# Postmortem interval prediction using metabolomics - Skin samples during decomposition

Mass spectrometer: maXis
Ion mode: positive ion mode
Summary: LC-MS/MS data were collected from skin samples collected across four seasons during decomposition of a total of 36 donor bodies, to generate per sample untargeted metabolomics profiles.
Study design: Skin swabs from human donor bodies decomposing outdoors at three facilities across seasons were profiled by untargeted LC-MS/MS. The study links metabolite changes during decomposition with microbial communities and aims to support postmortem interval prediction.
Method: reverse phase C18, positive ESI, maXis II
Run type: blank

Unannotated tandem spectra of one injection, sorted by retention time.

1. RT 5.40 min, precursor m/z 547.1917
115.9611 ... 51;
229.9162 ... 27;
233.0740 ... 133;
234.0474 ... 43;
234.0806 ... 83;
264.1217 ... 41;
299.9981 ... 25;
336.2127 ... 29;
337.0204 ... 29;
337.0526 ... 74;
337.1017 ... 999;
337.1653 ... 25;
338.0049 ... 39;
338.1068 ... 192;
339.1187 ... 25;
361.9476 ... 32;
362.9316 ... 29;
544.9034 ... 37

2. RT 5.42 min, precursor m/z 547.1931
161.0139 ... 31;
229.9204 ... 29;
233.0762 ... 163;
235.1063 ... 46;
246.8970 ... 28;
247.9375 ... 26;
319.9203 ... 26;
335.0532 ... 22;
337.0196 ... 40;
337.1016 ... 999;
338.1088 ... 227;
339.0950 ... 33;
355.1939 ... 31;
371.0671 ... 23;
378.1159 ... 27;
453.9402 ... 34;
462.8754 ... 29;
486.1837 ... 22

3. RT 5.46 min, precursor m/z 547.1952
131.0842 ... 30;
233.0315 ... 60;
233.0655 ... 133;
234.0868 ... 66;
298.8063 ... 26;
319.9452 ... 29;
321.8613 ... 28;
336.8647 ... 33;
336.9793 ... 45;
337.1055 ... 999;
337.1998 ... 25;
337.9644 ... 27;
338.0427 ... 45;
338.0962 ... 113;
339.1086 ... 66;
443.1219 ... 33;
505.2704 ... 28;
543.9550 ... 42

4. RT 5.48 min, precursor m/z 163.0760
105.0329 ... 999;
121.1026 ... 189;
163.0722 ... 924

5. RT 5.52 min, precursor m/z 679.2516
337.1027 ... 469;
338.1035 ... 92;
339.0828 ... 12;
339.1033 ... 12;
365.1343 ... 999;
366.1404 ... 233;
367.1439 ... 41

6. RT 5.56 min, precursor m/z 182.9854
87.9482 ... 221;
97.0342 ... 198;
101.9483 ... 227;
106.9404 ... 189;
109.0645 ... 204;
159.9684 ... 999;
160.9713 ... 146;
165.0920 ... 268;
177.9707 ... 417;
178.9544 ... 105;
178.9922 ... 160

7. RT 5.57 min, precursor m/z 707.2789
197.0172 ... 69;
237.0849 ... 50;
275.0497 ... 45;
337.0963 ... 197;
338.1094 ... 57;
344.1374 ... 56;
346.0155 ... 58;
365.0445 ... 71;
365.1404 ... 999;
366.1422 ... 304;
368.8831 ... 54;
397.0594 ... 58;
407.0576 ... 57;
440.7745 ... 67;
464.9613 ... 57;
515.2142 ... 54;
533.1215 ... 53;
546.9249 ... 49

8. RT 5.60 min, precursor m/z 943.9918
247.1389 ... 107;
413.0743 ... 110;
413.2463 ... 169;
427.0137 ... 127;
435.0079 ... 134;
481.7885 ... 114;
499.1225 ... 148;
649.0495 ... 83;
675.0516 ... 107;
679.9897 ... 155;
753.0823 ... 110;
834.9497 ... 110;
864.8456 ... 179;
873.0712 ... 127;
897.2083 ... 127;
920.7985 ... 93;
929.4534 ... 145;
943.9797 ... 999

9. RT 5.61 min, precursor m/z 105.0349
105.0151 ... 242;
105.0353 ... 999

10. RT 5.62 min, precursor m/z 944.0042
80.9439 ... 70;
243.0443 ... 70;
252.9245 ... 87;
337.0951 ... 37;
338.0993 ... 96;
365.1121 ... 73;
368.8466 ... 80;
376.9026 ... 96;
410.8236 ... 47;
429.3638 ... 89;
529.1673 ... 59;
615.2264 ... 63;
663.2473 ... 47;
663.3789 ... 61;
664.7134 ... 73;
692.0588 ... 61;
831.5946 ... 65;
943.9964 ... 999

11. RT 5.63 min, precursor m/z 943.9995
165.0970 ... 199;
269.1400 ... 142;
313.0731 ... 131;
337.1041 ... 171;
365.0694 ... 83;
387.1962 ... 102;
417.0378 ... 102;
483.1625 ... 120;
541.1420 ... 65;
566.3649 ... 114;
599.0235 ... 71;
638.0630 ... 68;
668.7198 ... 77;
679.3009 ... 97;
730.9639 ... 122;
799.9926 ... 71;
813.8521 ... 111;
943.9920 ... 999

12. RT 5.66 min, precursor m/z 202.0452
135.1199 ... 57;
156.9751 ... 36;
165.8600 ... 33;
202.0485 ... 999

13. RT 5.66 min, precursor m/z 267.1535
225.1241 ... 135;
226.9932 ... 135;
249.1513 ... 140;
251.1565 ... 116;
267.1535 ... 999

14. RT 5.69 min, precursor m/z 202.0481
83.0213 ... 100;
101.0655 ... 66;
116.9838 ... 114;
137.0938 ... 124;
183.0611 ... 56;
183.1615 ... 104;
191.1225 ... 97;
202.0492 ... 999

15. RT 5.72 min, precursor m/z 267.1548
123.0465 ... 219;
123.1175 ... 127;
159.0876 ... 154;
245.0639 ... 74;
267.1536 ... 999

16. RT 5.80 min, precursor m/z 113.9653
113.9662 ... 556;
114.0918 ... 999

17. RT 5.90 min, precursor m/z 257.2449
83.0501 ... 153;
85.0973 ... 191;
95.0816 ... 311;
101.0635 ... 303;
137.1368 ... 149;
257.2438 ... 999

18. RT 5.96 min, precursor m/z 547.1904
185.9492 ... 45;
228.9056 ... 27;
229.9036 ... 48;
233.0786 ... 241;
255.0870 ... 65;
291.0396 ... 28;
327.2379 ... 40;
336.9999 ... 36;
337.1054 ... 999;
338.1147 ... 253;
339.2381 ... 47;
360.9248 ... 30;
379.1729 ... 53;
411.9420 ... 24;
424.8708 ... 15;
453.5432 ... 14;
457.1284 ... 36;
521.0187 ... 28

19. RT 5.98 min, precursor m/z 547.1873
133.9746 ... 50;
153.9848 ... 42;
185.9575 ... 27;
233.0759 ... 148;
235.0695 ... 30;
247.9211 ... 23;
260.9666 ... 30;
261.1048 ... 32;
268.9166 ... 33;
285.1400 ... 35;
331.1989 ... 22;
337.0672 ... 160;
337.1033 ... 999;
338.1050 ... 236;
339.1225 ... 22;
445.1138 ... 22;
470.9336 ... 32;
541.1400 ... 25

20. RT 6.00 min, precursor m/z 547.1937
90.0615 ... 48;
151.9442 ... 70;
233.0738 ... 230;
234.0810 ... 56;
250.9207 ... 48;
267.0355 ... 44;
268.8815 ... 73;
306.9774 ... 48;
324.8159 ... 49;
337.1053 ... 999;
338.0013 ... 63;
338.0516 ... 75;
338.1050 ... 212;
338.9151 ... 55;
339.0837 ... 47;
365.1219 ... 46;
453.9460 ... 50;
527.4799 ... 42

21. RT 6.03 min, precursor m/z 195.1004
194.1273 ... 298;
195.0134 ... 169;
195.0686 ... 136;
195.1001 ... 999

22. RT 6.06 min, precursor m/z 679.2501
243.0983 ... 17;
330.9639 ... 13;
334.1857 ... 11;
336.9535 ... 13;
337.1035 ... 536;
338.1061 ... 126;
339.0500 ... 13;
339.0880 ... 12;
340.8557 ... 11;
365.0387 ... 34;
365.1350 ... 999;
366.0306 ... 12;
366.0784 ... 47;
366.1382 ... 222;
367.0927 ... 15;
367.1413 ... 62;
447.9962 ... 15;
625.2814 ... 11

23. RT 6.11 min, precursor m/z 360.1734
85.0992 ... 72;
105.0346 ... 172;
149.9721 ... 106;
163.0423 ... 143;
163.0772 ... 999;
164.0684 ... 130;
165.0861 ... 89;
214.9196 ... 51;
245.9913 ... 78;
295.8908 ... 34

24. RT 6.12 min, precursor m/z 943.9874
326.9821 ... 43;
331.0254 ... 70;
337.0947 ... 107;
338.1135 ... 59;
405.0294 ... 45;
433.1173 ... 48;
441.4135 ... 33;
480.8810 ... 57;
611.9984 ... 67;
627.6011 ... 33;
632.2328 ... 65;
637.3398 ... 84;
661.2209 ... 48;
662.9800 ... 32;
922.0408 ... 52;
938.8955 ... 49;
941.7733 ... 51;
943.9978 ... 999

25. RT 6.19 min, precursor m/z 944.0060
293.0626 ... 999;
337.0931 ... 910;
351.2117 ... 506;
365.1355 ... 480;
418.8269 ... 569;
536.9668 ... 278;
572.0585 ... 303;
580.1434 ... 493;
605.7809 ... 569;
613.2960 ... 480;
689.0776 ... 493;
761.1829 ... 291;
883.2073 ... 329;
884.6137 ... 291;
902.0471 ... 329;
921.9777 ... 657;
923.3386 ... 303;
940.9777 ... 468

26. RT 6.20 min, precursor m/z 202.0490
156.0777 ... 96;
178.9493 ... 120;
178.9860 ... 105;
183.1361 ... 68;
202.0467 ... 999

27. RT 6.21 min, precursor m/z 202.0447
115.9833 ... 282;
191.9471 ... 186;
195.1712 ... 179;
199.1315 ... 172;
202.0463 ... 999

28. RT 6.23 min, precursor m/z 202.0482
89.0600 ... 142;
103.0820 ... 52;
107.0753 ... 114;
124.9845 ... 122;
160.9863 ... 162;
179.0054 ... 70;
180.0073 ... 127;
202.0455 ... 999

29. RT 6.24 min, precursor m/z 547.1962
151.8659 ... 36;
233.0411 ... 63;
233.0768 ... 124;
234.0738 ... 84;
247.0861 ... 61;
264.0360 ... 36;
303.9031 ... 36;
305.1254 ... 36;
335.1896 ... 38;
336.9571 ... 49;
337.0477 ... 110;
337.1020 ... 999;
338.0096 ... 41;
338.1115 ... 188;
376.2075 ... 33;
388.2251 ... 36;
409.0073 ... 36;
445.1618 ... 35

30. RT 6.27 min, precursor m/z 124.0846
84.9633 ... 56;
115.9558 ... 45;
124.0873 ... 999

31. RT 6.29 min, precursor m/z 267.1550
111.0309 ... 999;
127.1161 ... 614;
131.9739 ... 590;
179.1109 ... 902;
197.0118 ... 650;
244.0102 ... 602;
249.2235 ... 722;
250.2267 ... 481;
262.0245 ... 469;
265.2231 ... 301

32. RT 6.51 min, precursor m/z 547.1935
113.9529 ... 69;
180.0853 ... 70;
196.9693 ... 32;
203.0674 ... 64;
233.0429 ... 64;
233.0802 ... 261;
234.0881 ... 53;
235.0870 ... 99;
250.9083 ... 50;
321.9441 ... 46;
323.0891 ... 66;
337.0389 ... 72;
337.1042 ... 999;
338.0829 ... 113;
338.1208 ... 130;
343.2216 ... 35;
453.9485 ... 49;
455.9791 ... 43

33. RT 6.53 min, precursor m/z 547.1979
233.0624 ... 121;
233.0808 ... 213;
234.0865 ... 57;
248.9171 ... 44;
257.1987 ... 49;
337.0229 ... 56;
337.1035 ... 999;
338.0517 ... 41;
338.1082 ... 152;
339.1136 ... 75;
349.1362 ... 35;
362.0691 ... 73;
382.8923 ... 50;
400.1064 ... 39;
448.4005 ... 43;
477.9459 ... 40;
508.9886 ... 62;
521.7278 ... 43

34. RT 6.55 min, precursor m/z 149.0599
105.0354 ... 408;
149.0619 ... 999

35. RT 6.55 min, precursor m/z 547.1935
233.0005 ... 75;
233.0842 ... 140;
234.0796 ... 59;
246.9870 ... 57;
248.9075 ... 57;
287.9688 ... 55;
318.9126 ... 82;
321.9239 ... 71;
337.0994 ... 999;
338.0190 ... 54;
338.1094 ... 379;
342.9219 ... 75;
365.1405 ... 57;
371.0181 ... 53;
390.8434 ... 57;
407.0598 ... 54;
504.9505 ... 64;
545.3112 ... 59

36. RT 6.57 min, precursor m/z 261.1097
186.0092 ... 479;
203.0541 ... 561;
224.1331 ... 725;
225.1192 ... 698;
243.1357 ... 999;
252.0769 ... 602

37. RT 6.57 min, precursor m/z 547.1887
107.9699 ... 69;
227.1584 ... 33;
229.9257 ... 27;
231.8161 ... 45;
233.0699 ... 145;
234.0692 ... 73;
247.9332 ... 32;
281.0563 ... 49;
336.9988 ... 31;
337.0554 ... 136;
337.0994 ... 999;
338.0838 ... 119;
338.1150 ... 281;
389.0515 ... 37;
461.9850 ... 36;
483.0305 ... 56;
509.0064 ... 61;
513.0994 ... 40

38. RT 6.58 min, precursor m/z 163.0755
84.2579 ... 52;
105.0333 ... 365;
163.0789 ... 999

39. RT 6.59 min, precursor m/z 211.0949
80.9473 ... 140;
86.0978 ... 166;
105.0231 ... 147;
106.0405 ... 271;
149.0634 ... 999;
149.1371 ... 49;
150.0668 ... 264

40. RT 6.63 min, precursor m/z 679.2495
163.0782 ... 13;
226.9393 ... 16;
233.0753 ... 15;
337.0241 ... 47;
337.1035 ... 559;
338.1112 ... 102;
339.1069 ... 19;
364.8607 ... 13;
365.0237 ... 22;
365.1339 ... 999;
366.0655 ... 21;
366.1397 ... 203;
367.0785 ... 11;
367.1271 ... 22;
453.0742 ... 11

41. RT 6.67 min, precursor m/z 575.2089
234.0812 ... 121;
247.0977 ... 121;
261.1097 ... 773;
262.0951 ... 258;
304.9316 ... 168;
337.0644 ... 387;
337.1024 ... 939;
338.0745 ... 197;
338.1128 ... 368;
339.0984 ... 137;
365.0718 ... 126;
365.1371 ... 999;
366.0540 ... 137;
366.1197 ... 121;
366.1510 ... 231;
367.0946 ... 124;
376.9017 ... 155;
417.1372 ... 124

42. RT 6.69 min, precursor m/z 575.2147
233.0754 ... 88;
259.9924 ... 72;
261.0908 ... 77;
261.1187 ... 156;
262.1114 ... 70;
337.0552 ... 165;
337.0992 ... 509;
338.1024 ... 140;
338.9487 ... 114;
365.0725 ... 88;
365.1281 ... 999;
365.1943 ... 138;
365.9688 ... 70;
366.1135 ... 154;
366.1445 ... 288;
371.1805 ... 94;
459.9616 ... 169;
515.0812 ... 86

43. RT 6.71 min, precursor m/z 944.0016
139.0788 ... 130;
176.1158 ... 123;
292.9050 ... 130;
315.0811 ... 83;
337.0872 ... 86;
365.0360 ... 123;
385.2344 ... 133;
510.8336 ... 93;
558.7735 ... 56;
634.9242 ... 42;
635.2781 ... 98;
663.3232 ... 93;
679.7236 ... 86;
768.9545 ... 101;
805.6415 ... 86;
878.3345 ... 49;
943.9916 ... 999

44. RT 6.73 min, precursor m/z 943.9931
290.7903 ... 679;
337.0717 ... 397;
339.1283 ... 615;
534.9451 ... 999;
545.6559 ... 256;
548.6059 ... 307;
549.0751 ... 346;
565.9654 ... 487;
720.6075 ... 871;
810.0732 ... 500;
884.9447 ... 346

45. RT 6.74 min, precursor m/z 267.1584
161.1326 ... 176;
168.1143 ... 109;
243.0636 ... 52;
264.0584 ... 137;
267.1544 ... 999

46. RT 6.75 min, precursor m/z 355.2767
129.0751 ... 154;
131.0914 ... 208;
164.0821 ... 151;
230.1445 ... 35;
264.1257 ... 126;
280.1577 ... 98;
291.0608 ... 47;
311.8344 ... 120;
313.2577 ... 82;
313.2785 ... 164;
331.2064 ... 76;
331.2328 ... 123;
331.2679 ... 249;
331.3170 ... 202;
332.3538 ... 110;
353.2469 ... 117;
355.2767 ... 999

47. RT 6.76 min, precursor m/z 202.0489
177.9694 ... 68;
202.0452 ... 999

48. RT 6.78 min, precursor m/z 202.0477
95.0864 ... 260;
177.9203 ... 253;
202.0482 ... 999

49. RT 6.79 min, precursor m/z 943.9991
200.9580 ... 179;
312.9933 ... 104;
337.0945 ... 141;
364.4414 ... 40;
365.1338 ... 173;
366.0491 ... 49;
443.1045 ... 115;
446.9450 ... 98;
478.3593 ... 167;
483.0931 ... 98;
484.0346 ... 46;
637.2684 ... 113;
769.5999 ... 69;
851.8306 ... 124;
858.0344 ... 69;
899.7955 ... 55;
913.0812 ... 141;
943.9882 ... 999

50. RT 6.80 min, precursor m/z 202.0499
103.0570 ... 33;
146.8762 ... 93;
169.0742 ... 108;
178.9996 ... 108;
184.1402 ... 70;
196.1041 ... 97;
202.0480 ... 999

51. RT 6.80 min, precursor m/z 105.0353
105.0302 ... 999

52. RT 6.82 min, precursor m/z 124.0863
84.9629 ... 80;
116.9741 ... 54;
124.0867 ... 999

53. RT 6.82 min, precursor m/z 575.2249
225.1087 ... 117;
233.0546 ... 119;
233.0817 ... 86;
261.1155 ... 502;
262.1087 ... 142;
264.0982 ... 154;
322.1765 ... 128;
337.0983 ... 689;
338.1057 ... 208;
347.0363 ... 131;
365.1372 ... 999;
366.1338 ... 378;
378.4330 ... 79;
383.2586 ... 133;
389.0439 ... 77;
407.1545 ... 138;
445.1128 ... 145;
526.0577 ... 89

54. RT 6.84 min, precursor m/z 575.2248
133.9725 ... 146;
200.8689 ... 146;
214.9986 ... 141;
233.0669 ... 131;
261.0796 ... 298;
261.1145 ... 317;
262.1151 ... 92;
313.0484 ... 84;
337.0258 ... 94;
337.1074 ... 999;
338.0247 ... 84;
338.0694 ... 99;
338.1052 ... 156;
365.1287 ... 811;
365.2596 ... 72;
366.1358 ... 216;
367.1330 ... 141;
371.0483 ... 99

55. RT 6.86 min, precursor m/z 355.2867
99.0649 ... 231;
103.0569 ... 177;
105.0376 ... 280;
213.1237 ... 125;
216.9165 ... 61;
222.0426 ... 71;
237.1162 ... 148;
295.2184 ... 103;
299.1202 ... 135;
308.0790 ... 135;
309.0554 ... 122;
313.2883 ... 312;
331.1476 ... 71;
331.3048 ... 999;
332.2965 ... 135;
332.3141 ... 135;
353.0673 ... 251;
353.2790 ... 109

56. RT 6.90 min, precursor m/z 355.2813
127.0975 ... 228;
131.0861 ... 252;
177.1653 ... 41;
201.0950 ... 124;
222.0479 ... 166;
226.1680 ... 214;
230.1284 ... 121;
263.2419 ... 111;
303.6784 ... 214;
328.8460 ... 128;
331.2867 ... 346;
332.2954 ... 235;
337.1483 ... 128;
351.0360 ... 73;
353.2805 ... 41;
355.2762 ... 999

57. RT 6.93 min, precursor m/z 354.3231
99.0557 ... 523;
113.0955 ... 251;
113.1366 ... 415;
147.0477 ... 428;
163.0685 ... 408;
209.0116 ... 367;
212.9672 ... 238;
222.0429 ... 306;
261.1347 ... 333;
282.8379 ... 143;
293.1388 ... 231;
313.2057 ... 333;
313.2963 ... 999;
314.2352 ... 455;
331.2830 ... 245;
332.2746 ... 190;
342.8175 ... 401

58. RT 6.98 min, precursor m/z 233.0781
171.9957 ... 42;
233.0791 ... 999

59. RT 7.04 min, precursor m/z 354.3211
103.0749 ... 416;
113.0793 ... 102;
117.0742 ... 592;
135.0644 ... 546;
156.9857 ... 305;
313.2931 ... 416;
331.2846 ... 638;
332.2841 ... 564;
332.3113 ... 999;
333.3116 ... 148;
354.3173 ... 796

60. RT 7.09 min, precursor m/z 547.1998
186.0309 ... 94;
217.0928 ... 71;
233.0283 ... 60;
233.0777 ... 150;
234.0844 ... 49;
235.0748 ... 80;
247.9345 ... 60;
278.9786 ... 79;
289.2181 ... 93;
319.9395 ... 61;
336.9933 ... 47;
337.0329 ... 65;
337.0997 ... 999;
338.0986 ... 533;
339.0279 ... 107;
339.1126 ... 87;
480.1946 ... 88;
513.0330 ... 52

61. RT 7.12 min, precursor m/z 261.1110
101.0617 ... 999

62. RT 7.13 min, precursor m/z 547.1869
229.9188 ... 30;
233.0754 ... 150;
247.9289 ... 46;
263.0518 ... 54;
335.1930 ... 43;
336.9802 ... 34;
337.0324 ... 80;
337.1034 ... 999;
337.7573 ... 29;
338.1037 ... 215;
340.8267 ... 41;
343.2224 ... 98;
385.1797 ... 51;
417.8594 ... 53;
421.0645 ... 42;
488.3314 ... 30;
531.3511 ... 55;
545.1236 ... 33

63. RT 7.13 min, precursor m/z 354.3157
121.0585 ... 505;
127.1024 ... 287;
164.9188 ... 494;
169.0588 ... 586;
184.9635 ... 195;
192.8702 ... 735;
230.1397 ... 884;
233.0905 ... 597;
245.8971 ... 505;
304.1955 ... 494;
312.1898 ... 827;
313.2672 ... 482;
313.3055 ... 379;
331.1756 ... 574;
331.2916 ... 873;
338.3465 ... 356;
350.8882 ... 230;
354.3204 ... 999

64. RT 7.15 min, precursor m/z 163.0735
105.0234 ... 235;
163.0750 ... 999

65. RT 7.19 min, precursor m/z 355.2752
97.0659 ... 260;
100.0649 ... 196;
126.1417 ... 233;
146.9991 ... 228;
163.0724 ... 196;
163.1115 ... 214;
222.9311 ... 201;
249.1993 ... 210;
253.2942 ... 255;
303.2968 ... 274;
315.2715 ... 224;
331.2675 ... 365;
331.3015 ... 999;
332.2803 ... 287;
342.9850 ... 274;
349.3080 ... 374;
353.2529 ... 324;
355.2791 ... 602

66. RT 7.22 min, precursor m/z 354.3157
114.0768 ... 231;
121.0728 ... 135;
230.1462 ... 189;
309.2333 ... 181;
313.2650 ... 204;
327.1653 ... 162;
331.2950 ... 771;
331.8855 ... 58;
332.3197 ... 193;
349.2997 ... 177;
350.3271 ... 185;
354.3201 ... 999

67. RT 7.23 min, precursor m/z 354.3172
145.1029 ... 294;
149.0595 ... 201;
150.1593 ... 112;
217.0873 ... 65;
244.0305 ... 247;
278.8556 ... 187;
309.1459 ... 233;
311.1815 ... 205;
313.2844 ... 345;
331.2451 ... 355;
331.3011 ... 999;
332.2965 ... 360;
333.3113 ... 271;
337.2634 ... 135;
349.3143 ... 205;
351.2859 ... 149;
354.3168 ... 863

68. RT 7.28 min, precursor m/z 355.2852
95.0071 ... 347;
107.0527 ... 225;
117.0652 ... 295;
166.9429 ... 266;
184.0748 ... 225;
191.0763 ... 289;
231.1864 ... 243;
247.2445 ... 243;
267.9816 ... 208;
279.7490 ... 283;
295.1798 ... 214;
313.2932 ... 416;
325.0320 ... 202;
331.2987 ... 999;
333.2975 ... 277;
349.2802 ... 341;
353.0761 ... 196;
353.2605 ... 572

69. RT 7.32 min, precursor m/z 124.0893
107.0542 ... 77;
113.9523 ... 85;
116.9777 ... 85;
124.0901 ... 999

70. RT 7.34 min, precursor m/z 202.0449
128.9535 ... 111;
131.0954 ... 168;
202.0489 ... 999

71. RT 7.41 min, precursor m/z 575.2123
163.0765 ... 84;
233.0743 ... 75;
247.0989 ... 72;
261.0678 ... 75;
261.1056 ... 65;
337.0459 ... 144;
337.0947 ... 498;
338.1083 ... 147;
339.1065 ... 185;
341.9751 ... 164;
361.7304 ... 53;
365.1375 ... 999;
366.0902 ... 130;
366.1437 ... 274;
367.1323 ... 108;
377.0674 ... 135

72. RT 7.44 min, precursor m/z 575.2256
195.1044 ... 96;
261.1053 ... 413;
271.1906 ... 92;
301.2073 ... 104;
303.1531 ... 79;
336.0158 ... 140;
336.9966 ... 94;
337.0974 ... 698;
338.1024 ... 146;
339.0903 ... 85;
365.1325 ... 999;
366.1405 ... 111;
378.9245 ... 77;
397.1863 ... 106;
449.4410 ... 136;
526.8326 ... 77;
540.0795 ... 138;
573.1116 ... 92

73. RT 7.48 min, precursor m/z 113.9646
113.9592 ... 333;
114.0931 ... 999;
114.1180 ... 342

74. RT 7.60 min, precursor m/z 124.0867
123.0749 ... 78;
123.9642 ... 125;
124.0268 ... 58;
124.0893 ... 999
